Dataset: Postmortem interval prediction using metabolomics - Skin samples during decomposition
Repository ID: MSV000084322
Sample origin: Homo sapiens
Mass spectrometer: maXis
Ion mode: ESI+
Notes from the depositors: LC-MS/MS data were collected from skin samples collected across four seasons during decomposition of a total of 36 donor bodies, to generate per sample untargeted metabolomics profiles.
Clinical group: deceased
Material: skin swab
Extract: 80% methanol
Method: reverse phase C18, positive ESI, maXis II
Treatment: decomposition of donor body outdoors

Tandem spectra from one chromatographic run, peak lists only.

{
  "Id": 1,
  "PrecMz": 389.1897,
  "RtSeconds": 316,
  "x": [91.061, 100.958, 101.060, 105.026, 136.929, 151.032, 163.078, 163.113, 196.131, 197.178, 207.064, 209.131, 211.095, 215.046, 233.048, 233.079, 246.225, 247.085, 249.141, 268.131, 271.051, 275.034, 282.977, 329.113, 341.133, 342.102, 347.985, 353.270, 359.049, 369.220, 370.173, 373.261, 382.215, 386.290, 387.109, 387.192],
  "h": [65, 41, 42, 42, 40, 62, 67, 43, 38, 33, 44, 34, 35, 35, 41, 100, 32, 39, 39, 50, 37, 48, 42, 38, 52, 39, 33, 63, 40, 44, 36, 56, 44, 39, 43, 78]
}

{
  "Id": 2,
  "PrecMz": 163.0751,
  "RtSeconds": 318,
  "x": [105.030, 163.075],
  "h": [25, 100]
}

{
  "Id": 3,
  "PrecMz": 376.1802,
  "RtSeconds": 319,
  "x": [105.030, 109.058, 118.037, 121.029, 126.103, 127.114, 149.060, 151.071, 163.056, 163.079, 165.116, 175.078, 179.024, 179.073, 201.138, 205.078, 221.117, 227.205, 231.119, 235.126, 275.161, 289.168, 294.366, 315.193, 328.015, 338.118, 341.236, 349.135, 353.829, 357.217, 358.200, 372.291, 374.231],
  "h": [19, 6, 11, 14, 11, 12, 12, 13, 15, 100, 11, 18, 10, 27, 14, 13, 11, 9, 9, 21, 6, 11, 11, 4, 8, 13, 6, 16, 4, 12, 10, 7, 4]
}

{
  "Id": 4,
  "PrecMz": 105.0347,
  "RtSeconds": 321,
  "x": [77.040, 85.029, 105.034],
  "h": [11, 11, 100]
}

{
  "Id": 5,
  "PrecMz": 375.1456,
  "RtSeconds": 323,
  "x": [91.939, 105.036, 109.103, 118.024, 121.034, 130.090, 133.066, 136.051, 137.060, 149.057, 163.074, 164.080, 170.100, 179.063, 180.071, 191.067, 195.060, 207.104, 215.133, 216.184, 225.074, 252.164, 259.206, 264.271, 269.812, 277.260, 282.265, 283.277, 341.288, 345.148, 357.150, 357.267, 358.291, 359.186, 373.268, 373.290],
  "h": [15, 26, 12, 16, 11, 14, 14, 11, 11, 89, 100, 14, 16, 22, 12, 19, 35, 13, 11, 14, 10, 14, 13, 11, 13, 14, 18, 11, 13, 13, 12, 19, 11, 11, 15, 10]
}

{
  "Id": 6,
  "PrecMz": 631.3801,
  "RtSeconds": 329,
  "x": [149.060, 150.060, 155.112, 161.131, 179.145, 197.153, 245.223, 246.230, 263.234, 264.240, 279.236, 281.247, 282.250, 299.258, 300.263, 315.121, 316.137, 317.127, 317.270, 319.225, 337.105, 338.104],
  "h": [100, 11, 2, 2, 3, 3, 6, 3, 5, 4, 3, 42, 6, 30, 6, 17, 3, 3, 12, 3, 16, 3]
}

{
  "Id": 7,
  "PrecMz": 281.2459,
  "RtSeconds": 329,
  "x": [77.040, 84.092, 85.098, 91.056, 95.077, 97.103, 99.045, 109.101, 123.082, 123.122, 125.134, 127.076, 129.093, 133.106, 138.138, 139.148, 141.085, 147.117, 155.138, 161.135, 165.137, 167.132, 169.197, 183.095, 183.175, 203.177, 207.165, 208.113, 219.211, 245.227, 253.260, 261.217, 262.225, 263.233, 279.226, 281.244],
  "h": [23, 21, 21, 25, 17, 40, 19, 18, 20, 19, 18, 30, 18, 32, 17, 53, 24, 17, 36, 28, 27, 21, 20, 21, 24, 43, 21, 18, 19, 34, 20, 26, 34, 58, 24, 100]
}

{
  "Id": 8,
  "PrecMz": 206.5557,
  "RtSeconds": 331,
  "x": [90.064, 95.087, 105.033, 106.040, 160.981, 194.965, 196.988, 197.014, 198.072],
  "h": [3, 13, 100, 10, 8, 7, 12, 11, 8]
}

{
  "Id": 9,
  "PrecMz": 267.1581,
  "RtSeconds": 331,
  "x": [101.091, 165.093, 185.140, 215.013, 230.186, 245.046, 249.142, 249.163, 250.140, 265.000, 267.155],
  "h": [6, 12, 4, 8, 16, 11, 10, 18, 14, 9, 100]
}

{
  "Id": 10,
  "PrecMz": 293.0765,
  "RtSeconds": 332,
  "x": [99.081, 105.036, 125.102, 135.122, 145.897, 146.109, 149.064, 149.131, 150.069, 150.187, 153.074, 163.111, 179.151, 195.187, 201.028, 204.977, 229.201, 231.200, 232.156, 243.103, 274.100, 275.174, 276.173, 277.131, 291.168, 291.193],
  "h": [33, 26, 36, 51, 46, 36, 100, 35, 27, 16, 51, 37, 46, 39, 38, 31, 50, 52, 44, 31, 38, 37, 42, 43, 70, 91]
}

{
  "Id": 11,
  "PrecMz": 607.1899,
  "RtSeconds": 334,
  "x": [183.094, 187.114, 199.057, 205.205, 213.110, 221.121, 225.800, 227.125, 279.188, 291.183, 292.204, 299.192, 299.239, 308.191, 335.078, 335.180, 337.017, 337.106, 337.243, 338.057, 338.106, 339.091, 339.250, 353.096, 365.131, 394.253, 397.114, 417.211, 417.277, 437.211, 455.190, 479.227, 577.283, 603.322, 604.947, 605.429],
  "h": [4, 4, 4, 6, 4, 3, 4, 8, 6, 5, 4, 4, 4, 5, 5, 4, 6, 100, 4, 7, 14, 5, 11, 3, 10, 3, 6, 4, 4, 11, 4, 4, 4, 4, 4, 3]
}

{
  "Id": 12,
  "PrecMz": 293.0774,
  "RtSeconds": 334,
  "x": [95.080, 105.036, 125.091, 149.003, 149.058, 151.097, 161.088, 163.105, 174.142, 183.060, 212.981, 221.195, 222.101, 275.209, 277.168, 277.198, 291.237, 293.076],
  "h": [17, 24, 19, 11, 8, 16, 13, 13, 13, 19, 5, 12, 10, 11, 11, 22, 13, 100]
}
